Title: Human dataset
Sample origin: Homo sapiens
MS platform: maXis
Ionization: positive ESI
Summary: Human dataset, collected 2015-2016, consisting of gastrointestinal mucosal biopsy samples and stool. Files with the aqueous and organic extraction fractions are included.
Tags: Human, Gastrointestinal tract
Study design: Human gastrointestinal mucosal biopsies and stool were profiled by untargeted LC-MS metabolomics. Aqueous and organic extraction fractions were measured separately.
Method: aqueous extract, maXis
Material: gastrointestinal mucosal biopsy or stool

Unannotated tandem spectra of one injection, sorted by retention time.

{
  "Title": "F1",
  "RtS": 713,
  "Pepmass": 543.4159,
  "MZ": [93.0656,147.0804,147.1142,151.1143,167.9705,268.9714,276.8983,285.1386,301.1347,305.2477,346.2293,350.1796,383.0707,543.4136],
  "abundance": [6,7,7,6,6,6,7,6,7,6,6,6,7,100]
}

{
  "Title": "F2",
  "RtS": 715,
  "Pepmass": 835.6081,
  "MZ": [110.0756,137.0751,155.0925,158.9633,204.1531,240.0576,294.1187,343.1948,345.1455,459.2758,483.7995,611.3419,750.9700,835.6047],
  "abundance": [9,8,9,10,8,8,10,9,10,9,9,10,9,100]
}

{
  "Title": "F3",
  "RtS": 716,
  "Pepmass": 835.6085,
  "MZ": [171.1476,180.8858,186.9646,235.1002,389.3001,491.1592,527.6728,554.9706,561.9745,642.7473,647.5993,652.8454,658.8420,835.6074],
  "abundance": [15,13,15,15,13,14,13,14,15,12,14,15,13,100]
}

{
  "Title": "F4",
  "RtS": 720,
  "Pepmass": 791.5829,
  "MZ": [120.0870,184.0747,186.0905,259.2566,270.9623,321.3347,431.2687,459.2843,496.0924,535.2385,574.6600,746.0428,772.3588,791.5839],
  "abundance": [8,6,6,6,6,7,7,6,6,6,7,6,7,100]
}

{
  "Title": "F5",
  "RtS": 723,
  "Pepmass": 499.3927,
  "MZ": [113.0019,115.9646,146.9104,155.9948,161.8735,167.0687,184.0740,258.0002,270.1252,288.1325,339.3828,397.0844,479.3194,499.3928],
  "abundance": [8,15,8,7,9,7,12,8,8,7,7,12,7,100]
}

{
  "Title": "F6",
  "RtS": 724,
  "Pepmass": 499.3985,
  "MZ": [104.1071,133.0905,155.0313,157.9830,169.0167,184.8882,292.8464,301.1414,324.9952,346.1707,381.8547,441.2200,497.2649,499.3974],
  "abundance": [12,7,7,7,7,7,8,7,9,7,8,8,17,100]
}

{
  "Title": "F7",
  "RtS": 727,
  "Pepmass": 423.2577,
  "MZ": [140.0022,157.0170,158.9971,170.9961,173.0127,174.9936,176.9869,181.0549,184.9873,185.0108,189.0088,199.0038,199.0281,341.2021],
  "abundance": [41,47,99,97,73,100,35,38,76,48,75,37,34,59]
}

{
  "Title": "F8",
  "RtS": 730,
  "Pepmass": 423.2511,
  "MZ": [158.9939,167.0353,170.9944,172.9881,173.0103,174.9897,181.0514,184.9853,185.0088,189.0054,190.9989,199.0264,341.1978,359.2079],
  "abundance": [73,65,94,48,100,81,45,72,76,72,33,33,34,56]
}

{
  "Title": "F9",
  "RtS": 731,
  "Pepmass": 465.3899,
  "MZ": [141.9548,156.9789,158.9931,159.9793,160.9931,170.9976,181.0563,198.9975,201.0204,239.1103,255.0844,359.2122,378.2096,465.3962],
  "abundance": [27,37,32,27,41,24,24,30,28,26,24,36,24,100]
}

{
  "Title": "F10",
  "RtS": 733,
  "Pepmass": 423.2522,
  "MZ": [145.0134,158.9949,160.9912,167.0377,170.9954,173.0094,174.9911,176.9895,184.9865,185.0096,187.0276,189.0056,341.1994,360.2159],
  "abundance": [39,57,41,54,73,82,94,39,46,100,41,95,55,40]
}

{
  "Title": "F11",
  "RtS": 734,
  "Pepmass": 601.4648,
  "MZ": [121.1053,158.9672,193.0130,250.9632,321.2414,359.2112,408.9477,435.3441,449.2983,510.8957,518.2137,519.2369,555.2849,601.4703],
  "abundance": [8,7,7,7,9,9,9,8,7,8,8,9,7,100]
}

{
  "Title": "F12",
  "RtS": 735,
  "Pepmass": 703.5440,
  "MZ": [180.0878,184.0772,196.0421,198.0377,228.0444,247.0944,284.8211,296.1477,319.2413,338.1987,359.2006,375.2288,491.8465,703.5417],
  "abundance": [7,11,12,6,6,6,7,6,8,12,10,6,6,100]
}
